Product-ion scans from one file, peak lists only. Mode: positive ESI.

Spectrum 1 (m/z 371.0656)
mz = 100.1129,103.0552,105.0710,167.0172,169.0062,170.0098,171.0033,259.0536,261.0503,288.0806,304.0749,306.0734,369.0685,371.0667
INTENSITY = 2,4,3,3,100,7,28,4,2,2,10,3,37,13

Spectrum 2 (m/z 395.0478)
mz = 103.0552,105.0710,167.0172,169.0062,170.0098,171.0033,259.0536,288.0806,304.0749,306.0734,369.0685,371.0667,391.0508,393.0480
INTENSITY = 4,3,3,100,7,28,4,2,10,3,37,13,7,3

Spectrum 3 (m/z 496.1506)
mz = 103.0554,167.0169,169.0060,170.0099,171.0033,259.0530,304.0750,306.0727,369.0681,371.0660,391.0509,393.0477,417.0297,494.1527
INTENSITY = 4,3,100,8,28,4,12,4,52,18,8,3,3,11

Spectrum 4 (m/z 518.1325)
mz = 103.0552,169.0062,170.0098,171.0033,259.0536,304.0749,306.0734,369.0685,371.0667,391.0508,417.0298,494.1535,516.1361,518.1332
INTENSITY = 4,100,7,28,4,10,3,37,13,7,3,5,16,6

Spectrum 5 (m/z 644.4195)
mz = 103.0554,167.0169,169.0060,170.0099,171.0033,259.0530,304.0750,306.0727,369.0681,371.0660,391.0509,417.0297,494.1527,516.1355
INTENSITY = 4,3,100,8,28,4,12,4,52,18,8,3,11,29

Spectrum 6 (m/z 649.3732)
mz = 103.0554,167.0169,169.0060,170.0099,171.0033,259.0530,304.0750,306.0727,369.0681,371.0660,391.0509,417.0297,494.1527,516.1355
INTENSITY = 4,3,100,8,28,4,12,4,52,18,8,3,11,29

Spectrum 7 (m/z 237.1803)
mz = 100.1127,103.0553,105.0712,167.0177,169.0060,170.0093,171.0035,172.0070
INTENSITY = 4,4,4,3,100,7,29,2

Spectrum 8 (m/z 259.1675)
mz = 103.0553,104.0596,111.0221,119.0497
INTENSITY = 100,9,4,36

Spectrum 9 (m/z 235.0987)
mz = 91.0554,95.0865,107.0865,109.1016,121.1019,133.1015,143.0866,145.1016,157.1015,171.1175,212.2386,230.2490
INTENSITY = 2,3,3,2,3,3,2,3,2,2,6,100

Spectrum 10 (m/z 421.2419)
mz = 91.0554,95.0505,109.0664,133.1015,145.1016,149.0973,212.2386,230.2490
INTENSITY = 2,3,3,3,3,2,6,100

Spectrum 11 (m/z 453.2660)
mz = 91.0554,95.0505,107.0502,109.0664,133.1015,143.0866,145.1016,149.0973,157.1015,171.1175,173.0974,212.2386,230.2490
INTENSITY = 2,3,3,3,3,3,3,2,2,2,3,6,100

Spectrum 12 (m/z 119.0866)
mz = 83.0506,105.0705,108.0893,119.0861
INTENSITY = 9,65,6,100

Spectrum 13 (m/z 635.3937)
mz = 201.0874,238.1072,320.1465,365.2030,378.2188,404.2041,405.2237,415.2264,417.2283,467.2077,497.2687
INTENSITY = 19,47,32,53,11,55,79,100,87,99,57

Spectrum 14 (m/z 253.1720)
mz = 110.1046
INTENSITY = 100

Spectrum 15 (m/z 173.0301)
mz = 61.0080,66.0193,68.9830,70.0129,82.0148,84.9604,108.9627,110.0094,124.9403,125.9867,138.9732,140.9176,154.9518,170.9285
INTENSITY = 15,3,6,12,12,100,8,61,4,30,8,19,6,12

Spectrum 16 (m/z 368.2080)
mz = 184.0984,290.1345,299.1760,368.2080
INTENSITY = 100,11,16,72

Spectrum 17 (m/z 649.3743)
mz = 161.0960,164.1519,201.0967,244.1339,355.1981,364.2274,375.2047,435.2332,437.2270,451.2200,454.2362,495.2713,499.2726,649.3799
INTENSITY = 100,19,12,26,10,22,11,16,12,35,25,10,11,26

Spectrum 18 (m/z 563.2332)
mz = 155.0862,173.0251,250.1030,251.0712,276.0828,276.1194,292.1506,323.1299,345.1110,380.1663,422.2129,448.1931,541.2504,563.2329
INTENSITY = 17,29,28,100,17,27,18,17,44,28,76,97,30,66

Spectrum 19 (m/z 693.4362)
mz = 205.1192,250.1030,276.1179,292.1505,294.1631,376.1693,423.2493,437.2281,454.2385,480.2185,573.2762,595.2573,679.4619,693.4367
INTENSITY = 4,20,9,20,3,4,2,7,100,12,33,34,6,16

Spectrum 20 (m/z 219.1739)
mz = 94.0692,100.1130,191.1060,205.1212
INTENSITY = 5,100,23,32

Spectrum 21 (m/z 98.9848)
mz = 81.0708,98.9850
INTENSITY = 68,100

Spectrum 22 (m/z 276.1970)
mz = 124.0394,276.1941
INTENSITY = 100,81

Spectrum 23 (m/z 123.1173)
mz = 81.0706,83.0863,123.1170
INTENSITY = 95,85,100

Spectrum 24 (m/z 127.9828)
mz = 61.0080,66.0197,68.9831,70.0131,79.0187,84.9604,108.9630,109.9794,110.0093,124.9401,125.9867
INTENSITY = 15,4,5,12,3,100,7,3,63,3,32

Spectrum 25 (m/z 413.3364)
mz = 91.0549,92.0583,123.1164,135.1171,319.1525,335.1265
INTENSITY = 38,3,3,4,4,100

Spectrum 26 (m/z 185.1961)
mz = 92.0580,149.0238,163.0392
INTENSITY = 7,100,16

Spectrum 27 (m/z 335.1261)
mz = 91.0551,335.1264
INTENSITY = 39,100

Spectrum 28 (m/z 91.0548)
mz = 91.0551
INTENSITY = 100

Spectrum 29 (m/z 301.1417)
mz = 149.0243,301.1433
INTENSITY = 66,100

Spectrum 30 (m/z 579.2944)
mz = 93.0708,100.1125,105.0712,119.0870,121.0290,149.0243,150.0278,163.0401,285.1693,301.1433,371.2408
INTENSITY = 2,9,3,5,5,55,5,6,3,100,2

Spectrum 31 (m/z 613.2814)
mz = 81.0710,83.0863,91.0555,100.1125,107.0865,109.1023,119.0870,121.0290,121.1021,149.0243,150.0278,163.0401,301.1433,335.1281
INTENSITY = 2,2,5,9,3,4,5,5,3,55,5,6,100,11

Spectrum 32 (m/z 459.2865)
mz = 149.0238,150.0271,163.0391,279.1594,301.1426,321.2078,335.1280,343.1905
INTENSITY = 95,9,12,3,100,2,11,24

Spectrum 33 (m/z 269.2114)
mz = 123.1175,146.9821,161.1313,199.0752,221.0575,269.2114
INTENSITY = 50,89,30,100,22,21

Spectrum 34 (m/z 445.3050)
mz = 115.0864,161.1323,301.1425,367.1540
INTENSITY = 35,15,100,97

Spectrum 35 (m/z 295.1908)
mz = 71.0858,80.0498,81.0532,121.1009,149.0242,284.3311,285.1855
INTENSITY = 2,100,9,3,8,3,15

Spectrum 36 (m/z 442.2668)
mz = 80.0498,81.0532,121.1009,285.1855,303.1944,325.1780,419.2790,425.2863
INTENSITY = 100,9,3,15,3,42,4,4

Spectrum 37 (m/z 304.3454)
mz = 80.0498,81.0532
INTENSITY = 100,5

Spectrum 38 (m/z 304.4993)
mz = 80.0498,81.0532
INTENSITY = 100,5

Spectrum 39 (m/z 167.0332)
mz = 149.0238,150.0259,163.0376
INTENSITY = 100,8,11

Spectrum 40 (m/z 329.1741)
mz = 80.0499,304.3003
INTENSITY = 15,100

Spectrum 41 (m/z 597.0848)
mz = 283.2627,284.2737,329.1726,335.1256,575.1024
INTENSITY = 100,10,96,33,66

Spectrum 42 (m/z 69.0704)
mz = 69.0704
INTENSITY = 100

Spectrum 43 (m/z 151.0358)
mz = 61.0080,66.0197,68.9831,70.0131,79.0187,82.0148,84.9604,108.9630,109.9794,110.0093,124.9401,125.9867,138.9741,140.9174
INTENSITY = 15,4,5,12,3,12,100,7,3,63,3,32,8,18

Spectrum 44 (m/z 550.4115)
mz = 143.0858,159.1173,173.1328,199.1486,225.1643,249.1644,267.1748,299.2009,317.2118,357.2042,457.3145,473.2881
INTENSITY = 3,2,4,4,4,4,4,7,2,17,2,100

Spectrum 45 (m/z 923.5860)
mz = 143.0858,159.1173,173.1328,199.1486,225.1643,249.1644,267.1748,299.2009,317.2118,357.2042,457.3145,473.2881,923.5873
INTENSITY = 3,2,4,4,4,4,4,7,2,17,2,100,2

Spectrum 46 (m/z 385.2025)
mz = 85.1021,105.0010,313.1820,385.2030
INTENSITY = 14,71,68,100

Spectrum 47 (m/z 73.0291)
mz = 73.0290
INTENSITY = 100

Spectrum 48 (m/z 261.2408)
mz = 123.1161
INTENSITY = 100

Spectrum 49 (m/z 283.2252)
mz = 123.1161,283.2242
INTENSITY = 18,100

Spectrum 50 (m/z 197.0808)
mz = 95.0857,109.1011
INTENSITY = 100,91

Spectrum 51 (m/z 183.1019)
mz = 95.0863
INTENSITY = 100

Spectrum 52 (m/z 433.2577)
mz = 91.0551,163.0407,301.1403,329.1750,371.2772,375.2499,433.2599
INTENSITY = 28,10,25,22,100,96,69

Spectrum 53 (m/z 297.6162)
mz = 86.0987,105.0009,159.1186
INTENSITY = 28,100,34

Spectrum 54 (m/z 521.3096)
mz = 91.0553,301.1404,329.1706,415.3014,419.2782,434.2603,459.3305,463.3042,477.2839,521.3105
INTENSITY = 22,24,12,76,100,8,15,32,77,54

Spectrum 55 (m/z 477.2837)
mz = 149.0241,159.1171,329.1705,375.2517,415.3003,419.2770,433.2568,477.2838
INTENSITY = 43,5,9,39,58,100,38,60

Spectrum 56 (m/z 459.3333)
mz = 301.1412,315.1797,360.3620,419.2761,459.3288
INTENSITY = 17,5,19,100,82

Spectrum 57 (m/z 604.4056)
mz = 100.1124,301.1402,355.2459,360.3638,419.2761,459.3297,463.3035,503.3568,507.3288,547.3826,551.3551,565.3344
INTENSITY = 42,9,4,10,35,36,100,35,50,11,19,13

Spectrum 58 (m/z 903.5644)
mz = 98.9601,149.0933,727.4603,771.4872,815.5109,859.5373,898.6070,903.5624
INTENSITY = 9,3,72,100,82,55,6,18

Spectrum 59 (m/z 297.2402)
mz = 95.0857,179.0853,180.0916,190.0769,195.1158,205.1004,208.0881,219.1173,222.1032,223.1117,237.1274,241.1229,293.1892,297.2406
INTENSITY = 13,20,11,7,26,25,24,12,15,100,7,23,40,8

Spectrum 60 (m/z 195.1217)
mz = 107.0869,121.1016
INTENSITY = 97,100

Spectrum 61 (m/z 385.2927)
mz = 91.0539,107.0869,121.1016,301.1401,341.2650,371.1666,385.2907
INTENSITY = 17,13,13,34,42,18,100

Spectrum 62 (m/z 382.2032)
mz = 91.0529,98.9616,100.1122,312.3624,313.1787,339.2282,371.1625
INTENSITY = 8,13,100,31,33,42,17

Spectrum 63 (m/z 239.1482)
mz = 89.0606
INTENSITY = 100

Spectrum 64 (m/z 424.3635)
mz = 91.0535,98.9622,301.1426,304.2945,312.3612,324.3248,339.2286,369.3809,371.1641,385.2921
INTENSITY = 31,14,32,10,62,100,99,41,22,69

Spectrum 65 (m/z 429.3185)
mz = 98.9622,304.2945,312.3612,339.2286,371.1641,429.3169
INTENSITY = 10,7,48,68,15,100

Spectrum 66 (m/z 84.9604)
mz = 61.0080,62.0240,66.0197,68.9831,70.0131,70.9805,71.0303,74.0334,77.0206,79.0187,82.0148,83.0386,84.9604
INTENSITY = 15,1,3,5,12,1,1,1,1,3,12,2,100

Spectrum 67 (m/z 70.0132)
mz = 53.0199,61.0080,66.0197,70.0131
INTENSITY = 3,100,19,82

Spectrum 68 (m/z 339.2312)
mz = 89.0596,133.0865,177.1123,304.3009,339.2271
INTENSITY = 80,91,19,9,100

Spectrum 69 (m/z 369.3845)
mz = 311.2963
INTENSITY = 100

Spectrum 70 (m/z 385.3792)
mz = 311.2963,359.2249
INTENSITY = 28,100

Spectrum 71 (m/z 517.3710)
mz = 89.0595,133.0860,177.1127,301.1396,312.3014,359.2222,473.3441,475.2999,517.3684
INTENSITY = 73,81,22,33,3,12,77,50,100

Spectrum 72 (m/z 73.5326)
mz = 53.0199,61.0080,61.5094,66.0197,68.9831,70.0131,70.5147,70.9805
INTENSITY = 3,100,4,19,32,82,4,7

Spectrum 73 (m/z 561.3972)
mz = 89.0596,101.1152,133.0859,149.0237,177.1134,301.1390,311.2924,324.3243,369.3851,385.2012,429.3164,473.3429,517.3696,561.3976
INTENSITY = 63,6,80,50,23,32,94,56,19,26,51,77,94,100

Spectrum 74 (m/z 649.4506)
mz = 89.0596,101.1152,133.0861,149.0238,157.0803,177.1126,311.2939,335.1238,385.1998,430.3877,477.3144,605.4213,649.4465
INTENSITY = 32,5,38,22,8,11,100,10,16,17,5,40,37

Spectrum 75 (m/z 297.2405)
mz = 73.0275,95.0853,297.2389
INTENSITY = 8,39,100

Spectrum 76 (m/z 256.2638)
mz = 95.0850,105.0009
INTENSITY = 100,77

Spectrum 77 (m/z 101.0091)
mz = 61.0080,66.0197,68.9831,70.0131,79.0187,82.0148,84.9604
INTENSITY = 15,3,4,12,3,10,100

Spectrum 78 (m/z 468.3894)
mz = 89.0599,119.0853,133.0861,301.1377,311.2893,429.3167
INTENSITY = 100,53,99,48,44,97

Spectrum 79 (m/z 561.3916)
mz = 81.0691,301.1381,325.3259,473.3424,517.3697,561.3973
INTENSITY = 15,27,6,90,100,100

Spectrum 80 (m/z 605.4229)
mz = 81.0696,301.1399,325.3262,473.3416,517.3705,561.3958,605.4234
INTENSITY = 28,27,10,55,67,77,100

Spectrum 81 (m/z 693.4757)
mz = 89.0599,101.1161,133.0854,177.1100,325.3262,335.1252,517.3705,561.3958,575.4113,605.4234,649.4483,693.4728
INTENSITY = 97,6,100,22,11,35,73,71,38,84,84,92

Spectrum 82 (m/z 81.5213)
mz = 53.0199,61.0080,66.0197,68.9831,70.0131,70.9805,77.0206,79.0187
INTENSITY = 3,100,19,32,82,7,6,20

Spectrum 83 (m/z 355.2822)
mz = 139.9894,230.2468,329.1662,355.2807
INTENSITY = 3,5,4,100

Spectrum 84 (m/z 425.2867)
mz = 139.9894,311.2585,329.1662,355.2807,385.2010,399.3065,425.2848
INTENSITY = 3,10,4,100,24,83,37

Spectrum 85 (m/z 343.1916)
mz = 95.0853,105.0008,109.1003,139.9895,149.0223,311.2566,343.1909
INTENSITY = 60,66,42,19,100,38,79

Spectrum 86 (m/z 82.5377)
mz = 53.0199,61.0080,66.0197,68.9831,70.0131,70.9805,77.0206,79.0187
INTENSITY = 3,100,19,32,82,7,6,20

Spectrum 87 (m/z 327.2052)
mz = 89.0597,98.9627,133.0860,149.0225,177.1126,239.1479,283.1755,327.2049
INTENSITY = 78,5,100,22,33,4,15,9

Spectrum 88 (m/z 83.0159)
mz = 53.0199,61.0080,62.0240,66.0197,68.9831,70.0131,70.9805,71.0303,74.0334,77.0206,79.0187
INTENSITY = 3,100,7,19,32,82,7,5,7,6,20

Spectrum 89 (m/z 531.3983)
mz = 89.0597,133.0860,177.1126,283.1755,327.2049,371.2278,415.2515,443.3347,487.3609
INTENSITY = 47,60,20,9,5,5,3,75,100

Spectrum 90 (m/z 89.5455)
mz = 61.0080,66.0197,68.9831,70.0131,79.0187,82.0148,84.9604
INTENSITY = 15,3,4,12,3,12,100

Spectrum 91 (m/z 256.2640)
mz = 256.2640
INTENSITY = 100
